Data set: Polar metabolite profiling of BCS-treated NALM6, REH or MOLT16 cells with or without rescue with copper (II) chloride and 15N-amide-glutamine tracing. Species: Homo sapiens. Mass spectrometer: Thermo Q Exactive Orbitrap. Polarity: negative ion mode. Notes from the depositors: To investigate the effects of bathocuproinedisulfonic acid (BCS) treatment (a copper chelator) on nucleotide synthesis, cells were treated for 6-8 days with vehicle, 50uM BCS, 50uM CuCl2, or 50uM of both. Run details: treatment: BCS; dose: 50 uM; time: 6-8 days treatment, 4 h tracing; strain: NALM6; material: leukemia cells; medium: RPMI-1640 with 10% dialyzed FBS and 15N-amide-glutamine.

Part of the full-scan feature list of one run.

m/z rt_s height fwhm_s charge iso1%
419.069 619 3.6e7 16 1 13
383.047 619 2.5e7 17 1 14
391.033 619 1.8e7 20 1 15
85.030 619 9.6e6 13 - -
390.037 619 4.7e6 20 - -
147.031 621 1.7e8 20 1 6
129.021 621 1.3e8 22 1 5
111.010 621 2.2e7 22 1 6
99.009 621 1.4e7 20 - -
408.047 621 1.1e7 19 - -
426.058 621 8.2e6 19 - -
83.014 621 4.7e6 17 - -
428.057 621 4.4e6 19 - -
71.014 621 3.3e6 7 1 5
105.020 624 5.0e6 7 - -
347.040 625 2.6e6 13 - -
75.009 625 1.2e7 6 - -
349.034 625 4.3e6 13 1 10
426.955 628 3.6e6 26 - -
417.053 628 2.3e6 13 1 18
425.039 629 1.5e7 14 1 12
407.028 629 1.3e7 14 1 15
424.042 629 3.7e6 15 - -
75.009 629 2.5e7 6 - -
406.032 629 3.2e6 15 - -
399.042 629 2.4e6 14 1 19
163.026 631 4.2e7 15 1 6
207.016 632 4.3e7 15 1 7
94.981 632 7.1e6 70 - -
415.037 634 6.6e6 12 1 17
422.027 634 3.3e6 11 - -
423.023 634 1.5e7 11 1 13
245.972 638 2.6e6 15 - -
75.009 638 1.4e7 6 - -
302.052 644 2.2e6 20 - -
96.970 646 4.1e6 27 - -
377.017 646 3.4e6 12 1 12
179.057 647 1.2e7 13 1 7
395.028 647 3.8e6 12 1 14
133.016 649 2.8e7 13 1 4
105.020 649 1.4e7 31 1 3
115.005 649 2.7e6 16 1 4
363.002 649 2.2e6 10 1 12
177.005 650 3.1e6 13 1 7
173.010 655 4.2e6 21 1 7
393.013 658 4.9e6 21 1 14
137.036 662 2.9e6 6 - -
437.019 664 3.5e6 28 1 14
136.035 665 1.4e7 4 - -
415.037 665 4.1e6 21 1 17
207.016 667 7.9e7 19 1 7
422.027 667 3.3e7 21 - -
424.026 667 1.9e7 21 1 25
75.009 667 4.0e6 27 - -
135.031 668 3.3e8 18 1 5
423.023 669 1.3e8 21 - -
505.989 669 1.3e7 14 - -
456.994 669 2.5e6 19 1 18
735.980 670 2.3e6 13 1 30
507.982 670 2.3e6 14 1 12
263.476 671 5.8e6 15 2 23
527.959 671 5.6e6 16 1 23
136.035 674 1.1e7 6 - -
176.034 680 8.7e6 12 1 6
105.020 680 4.5e6 13 1 3
132.032 681 1.5e7 13 1 4
175.037 681 4.5e6 12 1 7
136.035 683 5.6e6 6 - -
145.016 690 4.1e6 13 - -
422.039 690 3.2e6 24 - -
335.007 695 4.3e6 13 1 11
119.000 696 1.1e7 18 1 3
128.001 698 2.6e6 39 1 5
145.016 701 4.3e6 39 1 6
425.039 707 1.1e7 10 1 14
94.981 707 7.0e6 90 - -
424.043 707 2.5e6 10 - -
209.031 708 3.9e7 15 1 7
88.988 708 6.8e6 6 - -
313.005 708 2.6e6 32 1 7
427.054 709 1.1e7 9 1 14
426.058 709 3.1e6 9 - -
165.042 710 7.2e7 15 1 6
307.012 714 7.5e6 11 1 10
88.988 717 6.6e7 6 1 2
220.940 717 5.8e6 12 1 4
88.988 720 6.3e7 12 - -
298.917 720 2.4e6 9 - -
88.988 728 2.9e7 8 - -
205.000 728 8.3e6 15 1 7
96.960 732 2.6e6 15 - -
154.016 738 7.4e6 17 1 6
191.021 740 5.8e6 23 1 7
338.989 743 1.2e7 17 1 7
207.016 744 4.6e6 17 1 6
163.026 744 2.6e6 17 1 5
124.000 758 6.4e6 8 - -
304.079 759 4.2e6 12 1 9
122.993 764 4.2e6 12 1 7
197.988 765 2.7e8 18 1 8
